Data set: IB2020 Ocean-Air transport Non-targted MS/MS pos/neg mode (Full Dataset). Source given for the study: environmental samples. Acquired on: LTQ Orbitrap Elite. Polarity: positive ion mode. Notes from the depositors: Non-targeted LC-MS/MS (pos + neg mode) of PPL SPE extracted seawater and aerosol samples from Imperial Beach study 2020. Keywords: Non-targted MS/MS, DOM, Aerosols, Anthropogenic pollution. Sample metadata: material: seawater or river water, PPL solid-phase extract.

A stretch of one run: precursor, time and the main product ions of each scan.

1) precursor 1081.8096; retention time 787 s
52.9008,"1"|146.0400,"1"|158.8479,"2"|191.1270,"1"|284.7282,"1"|568.3798,"1"|589.6058,"1"|609.9642,"1"|801.1356,"1"|1081.8044,"100"

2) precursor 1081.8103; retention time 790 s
207.9000,"1"|464.8058,"1"|512.2061,"1"|537.8931,"1"|557.2289,"1"|653.2484,"1"|678.7432,"1"|732.3162,"1"|979.1129,"1"|1081.8043,"100"

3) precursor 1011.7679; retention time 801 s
125.8771,"2"|152.8519,"3"|215.8142,"2"|221.8384,"2"|285.9425,"2"|307.9994,"2"|429.1722,"2"|526.9155,"2"|715.0468,"4"|1011.7629,"100"

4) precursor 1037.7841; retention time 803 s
113.1302,"2"|202.0018,"1"|226.8150,"1"|266.2620,"2"|402.8913,"2"|422.3208,"2"|542.5123,"2"|663.1180,"2"|925.7841,"2"|1037.7788,"100"

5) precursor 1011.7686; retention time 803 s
55.9463,"2"|70.9921,"2"|101.1275,"2"|142.0005,"2"|228.2061,"2"|244.0126,"2"|376.2805,"2"|543.2910,"2"|659.5624,"2"|1011.7631,"100"

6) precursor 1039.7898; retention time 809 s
175.9498,"2"|589.5608,"3"|622.3468,"2"|754.7316,"3"|766.7294,"3"|769.4155,"2"|821.8097,"2"|999.0909,"3"|1001.2442,"3"|1039.7838,"100"

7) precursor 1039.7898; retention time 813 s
132.1548,"3"|145.9284,"3"|406.4436,"3"|433.2128,"3"|434.5298,"3"|482.5127,"3"|564.2869,"3"|688.3625,"3"|1008.7568,"4"|1039.7847,"100"

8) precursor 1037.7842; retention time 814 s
125.0508,"1"|258.8490,"1"|399.3491,"1"|421.2354,"1"|518.8031,"1"|525.5656,"1"|611.5535,"1"|659.9972,"1"|940.2163,"1"|1037.7792,"100"

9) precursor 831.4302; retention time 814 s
270.9846,"18"|273.1786,"8"|288.9950,"5"|321.1792,"11"|329.0259,"11"|555.2181,"100"|556.2217,"13"|603.2183,"54"|604.2209,"8"|831.4245,"67"

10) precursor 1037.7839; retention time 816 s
102.0942,"2"|138.0256,"2"|172.8554,"2"|368.3564,"2"|386.3255,"2"|427.7284,"2"|496.2970,"2"|607.4463,"2"|616.5994,"2"|1037.7772,"100"

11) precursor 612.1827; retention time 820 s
91.0568,"42"|167.0548,"27"|239.0940,"56"|241.0909,"29"|299.0604,"38"|301.0579,"37"|355.0684,"61"|356.0689,"38"|357.0664,"100"|375.0770,"21"

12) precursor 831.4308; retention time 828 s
270.9845,"21"|273.1797,"11"|288.9944,"5"|321.1792,"11"|329.0263,"13"|555.2186,"100"|556.2158,"5"|603.2187,"68"|831.4243,"72"

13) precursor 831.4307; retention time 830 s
270.9849,"21"|273.1807,"9"|321.1799,"14"|329.0263,"15"|555.2194,"100"|555.2953,"3"|603.2193,"64"|831.4257,"70"

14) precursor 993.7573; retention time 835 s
115.8648,"1"|119.8527,"1"|172.0751,"1"|237.9206,"1"|312.2565,"1"|582.9413,"1"|653.0164,"1"|939.1500,"1"|967.4650,"1"|993.7529,"100"

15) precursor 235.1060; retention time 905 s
111.0530,"17"|151.0384,"45"|161.0956,"4"|175.0753,"4"|175.1104,"6"|179.1061,"7"|189.1257,"5"|217.0851,"3"|217.1214,"5"|235.1056,"100"

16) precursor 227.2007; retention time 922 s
86.0783,"1"|100.1115,"8"|171.1177,"2"|183.0800,"1"|185.0961,"2"|194.1107,"1"|199.0760,"1"|199.1118,"3"|209.1646,"11"|227.2008,"100"
